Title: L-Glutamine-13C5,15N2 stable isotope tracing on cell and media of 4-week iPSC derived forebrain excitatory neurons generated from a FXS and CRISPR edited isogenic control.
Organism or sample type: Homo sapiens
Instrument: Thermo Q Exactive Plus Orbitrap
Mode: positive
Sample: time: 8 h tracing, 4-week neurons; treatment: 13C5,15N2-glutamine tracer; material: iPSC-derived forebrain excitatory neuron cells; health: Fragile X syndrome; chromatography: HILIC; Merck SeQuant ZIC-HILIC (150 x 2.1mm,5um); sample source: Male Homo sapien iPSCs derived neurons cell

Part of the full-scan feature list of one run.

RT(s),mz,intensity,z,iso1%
402,167.093,1.5e5,-,-
402,309.166,1.4e5,-,-
402,278.065,1.3e5,-,-
402,368.425,1.3e5,-,-
402,316.137,1.2e5,-,-
402,278.248,1.2e5,-,-
402,202.108,9.6e4,-,-
403,149.023,4.1e5,-,-
403,235.080,3.9e5,-,-
403,208.097,3.6e5,-,-
403,171.075,2.5e5,-,-
403,327.158,2.4e5,-,-
403,142.096,2.3e5,-,-
403,116.080,2.3e5,-,-
403,252.048,2.3e5,-,-
403,109.065,1.8e5,-,-
403,548.067,1.5e5,-,-
403,109.102,1.4e5,-,-
403,137.071,1.4e5,-,-
403,442.192,1.2e5,-,-
403,177.102,1.1e5,-,-
403,547.264,1.1e5,-,-
405,188.101,1.0e6,-,-
405,164.071,6.1e5,-,-
405,140.082,4.3e5,-,-
405,137.060,4.2e5,-,-
405,189.123,3.7e5,-,-
405,188.071,3.7e5,-,-
405,236.073,3.2e5,-,-
405,620.210,2.8e5,-,-
405,566.198,2.3e5,-,-
405,279.159,2.1e5,-,-
405,112.095,2.1e5,-,-
405,198.124,1.8e5,-,-
405,106.065,1.3e5,-,-
405,555.222,1.2e5,-,-
405,149.060,1.1e5,-,-
405,74.098,9.7e4,-,-
405,181.108,9.3e4,-,-
405,172.169,7.3e4,-,-
